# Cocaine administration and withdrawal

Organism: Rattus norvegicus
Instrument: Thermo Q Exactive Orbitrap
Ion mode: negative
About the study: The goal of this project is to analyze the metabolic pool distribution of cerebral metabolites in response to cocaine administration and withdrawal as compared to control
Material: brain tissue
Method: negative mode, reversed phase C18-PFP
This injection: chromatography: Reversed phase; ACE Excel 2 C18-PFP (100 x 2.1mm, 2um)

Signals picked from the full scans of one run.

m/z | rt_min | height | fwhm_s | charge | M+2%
436.2 | 2.24 | 5.5e3 | 2 | - | -
373.1 | 2.25 | 3.7e4 | 2 | - | -
358.1 | 2.25 | 2.2e4 | 2 | - | -
122.0 | 2.25 | 1.6e4 | 2 | - | -
607.4 | 2.25 | 1.1e4 | 1 | - | -
717.1 | 2.25 | 9.7e3 | 2 | 1 | -
608.0 | 2.25 | 2.3e4 | 3 | 1 | 16
367.1 | 2.25 | 1.3e4 | 2 | - | -
576.2 | 2.25 | 6.5e3 | 3 | 1 | -
498.4 | 2.25 | 6.5e3 | 3 | - | -
455.2 | 2.26 | 1.3e4 | 2 | 1 | -
411.2 | 2.26 | 1.0e4 | 3 | - | -
271.1 | 2.26 | 9.5e3 | 2 | - | -
283.3 | 2.26 | 7.6e3 | 3 | - | -
326.2 | 2.26 | 7.4e3 | 3 | - | -
521.3 | 2.26 | 6.4e3 | 2 | - | -
623.2 | 2.26 | 5.6e3 | 4 | - | -
900.3 | 2.26 | 5.5e3 | 4 | - | -
282.2 | 2.27 | 2.3e4 | 2 | - | -
352.2 | 2.27 | 7.7e3 | 2 | - | -
721.2 | 2.27 | 6.0e3 | 5 | - | -
423.2 | 2.28 | 3.3e4 | 2 | 1 | -
784.1 | 2.28 | 3.2e4 | 2 | 1 | 8
450.3 | 2.28 | 1.4e4 | 4 | 1 | 17
311.1 | 2.28 | 1.1e4 | 2 | - | -
516.3 | 2.28 | 9.4e3 | 2 | 1 | -
269.1 | 2.28 | 8.4e3 | 2 | - | -
332.2 | 2.28 | 8.2e3 | 2 | - | -
192.1 | 2.28 | 8.0e3 | 4 | - | -
580.2 | 2.28 | 7.9e3 | 2 | - | -
396.2 | 2.28 | 7.6e3 | 2 | - | -
553.1 | 2.28 | 6.1e3 | 3 | 1 | -
806.1 | 2.28 | 5.6e3 | 5 | 1 | -
389.0 | 2.29 | 3.6e4 | 2 | 1 | -
397.2 | 2.29 | 1.5e4 | 2 | - | -
188.1 | 2.29 | 1.1e4 | 2 | - | -
384.2 | 2.29 | 9.5e3 | 2 | - | -
453.2 | 2.29 | 6.0e3 | 2 | - | -
639.3 | 2.29 | 5.7e3 | 2 | - | -
995.6 | 2.29 | 5.5e3 | 5 | - | -
818.2 | 2.30 | 7.7e3 | 3 | - | -
425.2 | 2.30 | 6.0e3 | 2 | 1 | -
328.1 | 2.31 | 1.0e4 | 2 | - | -
506.2 | 2.31 | 7.6e3 | 2 | 1 | -
417.3 | 2.31 | 6.9e3 | 2 | - | -
933.3 | 2.31 | 6.8e3 | 5 | - | -
550.3 | 2.31 | 6.4e3 | 2 | - | -
329.2 | 2.31 | 5.7e3 | 2 | - | -
831.2 | 2.32 | 1.4e4 | 3 | - | -
299.0 | 2.32 | 1.3e4 | 2 | - | -
657.9 | 2.32 | 8.6e3 | 2 | - | -
149.0 | 2.32 | 7.7e3 | 5 | - | -
658.9 | 2.32 | 6.0e3 | 2 | - | -
287.2 | 2.32 | 5.4e3 | 2 | - | -
258.1 | 2.32 | 3.2e4 | 2 | 1 | -
233.1 | 2.32 | 1.6e4 | 2 | 1 | -
608.2 | 2.32 | 9.9e3 | 3 | 1 | 23
244.1 | 2.32 | 7.9e3 | 2 | - | -
398.2 | 2.32 | 7.4e3 | 7 | - | -
617.0 | 2.32 | 6.6e3 | 3 | - | -
376.2 | 2.32 | 5.9e3 | 5 | - | -
265.2 | 2.33 | 8.8e3 | 2 | - | -
418.2 | 2.34 | 1.0e4 | 2 | - | -
477.2 | 2.35 | 3.5e4 | 2 | 1 | -
395.1 | 2.36 | 7.6e3 | 3 | - | -
666.1 | 2.36 | 6.9e3 | 3 | 1 | -
422.2 | 2.36 | 6.1e3 | 2 | - | -
248.0 | 2.36 | 2.3e4 | 2 | - | -
963.4 | 2.36 | 1.2e4 | 2 | 1 | 25
204.0 | 2.36 | 1.0e4 | 2 | - | -
792.5 | 2.36 | 7.8e3 | 3 | - | -
321.1 | 2.36 | 5.5e3 | 3 | - | -
668.0 | 2.37 | 1.6e4 | 3 | - | -
272.1 | 2.37 | 1.4e4 | 2 | 1 | -
310.1 | 2.37 | 7.8e3 | 2 | - | -
330.2 | 2.37 | 7.5e3 | 2 | - | -
468.1 | 2.37 | 5.9e3 | 2 | - | -
326.1 | 2.38 | 1.7e4 | 3 | 1 | -
394.1 | 2.38 | 9.5e3 | 2 | - | -
706.4 | 2.38 | 6.8e3 | 5 | 1 | -
801.3 | 2.38 | 5.4e3 | 3 | 1 | -
267.1 | 2.39 | 1.2e4 | 2 | - | -
325.1 | 2.39 | 1.0e4 | 2 | - | -
383.3 | 2.39 | 9.8e3 | 2 | - | -
178.1 | 2.39 | 5.8e3 | 2 | - | -
444.1 | 2.39 | 1.8e4 | 2 | - | -
458.1 | 2.39 | 1.6e4 | 2 | 1 | -
354.2 | 2.39 | 1.5e4 | 2 | - | -
648.2 | 2.39 | 1.3e4 | 2 | 1 | -
445.2 | 2.39 | 1.3e4 | 2 | - | -
852.2 | 2.40 | 2.8e4 | 2 | 1 | 18
368.2 | 2.40 | 9.8e3 | 2 | 1 | -
874.3 | 2.40 | 7.7e3 | 2 | 1 | 27
668.9 | 2.40 | 6.8e3 | 3 | - | -
463.2 | 2.40 | 5.5e3 | 4 | - | -
370.2 | 2.41 | 8.5e3 | 2 | 1 | -
260.1 | 2.42 | 3.2e4 | 2 | - | -
322.2 | 2.42 | 2.0e4 | 2 | 1 | -
851.3 | 2.42 | 7.5e3 | 3 | - | -
373.1 | 2.43 | 1.8e4 | 2 | 1 | -
